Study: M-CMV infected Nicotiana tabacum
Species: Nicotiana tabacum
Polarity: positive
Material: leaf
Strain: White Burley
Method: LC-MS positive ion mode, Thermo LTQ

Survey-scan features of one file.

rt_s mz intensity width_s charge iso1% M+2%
346 680.0 1.5e4 3 - - -
346 698.6 1.5e4 3 - - -
346 691.8 1.4e4 7 - - -
347 680.9 5.6e4 3 - - -
347 635.6 3.9e4 3 - - -
347 677.5 3.9e4 3 1 34 -
347 750.8 2.5e4 3 - - -
347 488.9 2.5e4 2 - - -
347 679.7 2.1e4 5 - - -
347 313.5 2.0e4 3 - - -
347 638.2 1.8e4 4 - - -
347 749.7 1.7e4 3 - - -
347 744.6 1.5e4 3 - - -
347 476.3 1.3e4 7 - - -
347 416.6 1.3e4 5 - - -
347 369.4 2.2e4 5 1 37 -
347 914.1 1.7e4 2 - - -
347 896.8 1.4e4 13 - - -
347 671.8 1.3e4 3 - - -
347 738.3 1.2e4 5 - - -
347 979.9 4.4e4 4 - - -
347 852.4 3.9e4 4 - - -
347 953.1 3.2e4 3 - - -
347 600.7 3.1e4 3 - - -
347 273.3 2.6e4 2 - - -
347 400.2 2.4e4 2 - - -
347 504.3 2.3e4 2 - - -
347 903.4 2.3e4 2 - - -
347 516.4 2.2e4 2 1 34 -
347 765.4 2.0e4 3 - - -
347 509.6 1.9e4 5 - - -
347 707.9 1.7e4 4 - - -
347 937.8 1.6e4 5 - - -
347 879.1 1.3e4 3 - - -
347 895.7 1.3e4 9 - - -
348 973.8 7.5e4 2 1 48 -
348 827.7 6.2e4 2 1 39 -
348 822.4 5.0e4 2 - - -
348 774.5 3.3e4 6 1 32 -
348 295.8 2.5e4 5 - - -
348 996.6 2.2e4 4 - - -
348 872.8 1.9e4 10 - - -
348 951.8 1.6e4 9 - - -
348 760.0 1.3e4 5 - - -
348 228.3 4.9e4 2 - - -
348 949.7 1.4e4 12 - - -
348 914.9 1.4e4 2 - - -
348 922.8 1.3e4 5 - - -
349 374.2 5.7e4 3 1 34 -
349 862.7 2.5e4 13 - - -
349 963.9 1.6e4 2 - - -
349 407.7 1.4e4 4 - - -
349 609.6 3.7e4 2 - - -
349 379.4 3.5e4 4 1 34 -
349 340.5 2.0e4 3 - - -
349 915.7 1.9e4 5 - - -
349 913.0 1.7e4 10 - - -
350 890.8 4.1e4 2 - - -
350 826.5 2.1e4 6 - - -
350 883.0 1.8e4 4 - - -
350 865.9 1.4e4 4 1 68 -
350 930.8 1.3e4 12 - - -
350 191.2 1.3e4 11 - - -
350 504.4 4.0e4 2 1 29 -
350 524.7 3.2e4 2 1 34 -
350 585.4 2.5e4 5 - - -
350 756.7 2.3e4 3 1 58 -
350 969.6 1.6e4 5 1 85 -
350 662.1 1.3e4 5 - - -
350 495.6 1.3e4 5 - - -
351 941.2 6.3e4 3 - - -
351 780.8 3.5e4 10 - - -
351 847.9 2.1e4 4 - - -
351 758.0 1.5e4 5 - - -
351 197.2 1.4e4 17 - - -
351 663.6 1.3e4 8 - - -
351 902.9 1.9e4 13 - - -
351 151.1 1.5e4 19 - - -
351 320.3 1.5e4 6 - - -
351 929.5 1.5e4 5 - - -
351 289.3 1.4e4 14 - - -
351 365.4 1.4e4 4 - - -
351 179.4 1.4e4 5 - - -
351 587.7 1.3e4 5 - - -
351 855.9 1.3e4 8 - - -
352 360.2 4.8e4 4 1 34 -
352 228.3 4.1e4 2 1 26 -
352 851.9 2.7e4 4 - - -
352 408.3 2.6e4 2 - - -
352 364.2 2.4e4 3 - - -
352 870.8 2.2e4 12 1 84 -
352 822.7 2.1e4 5 - - -
352 464.2 1.7e4 4 - - -
352 244.3 1.4e4 6 - - -
352 936.9 6.5e4 3 - - -
352 429.5 4.7e4 2 1 38 16
352 935.8 4.6e4 6 - - -
352 765.7 3.0e4 5 - - -
352 938.7 2.5e4 6 1 71 -
352 918.6 2.3e4 4 - - -
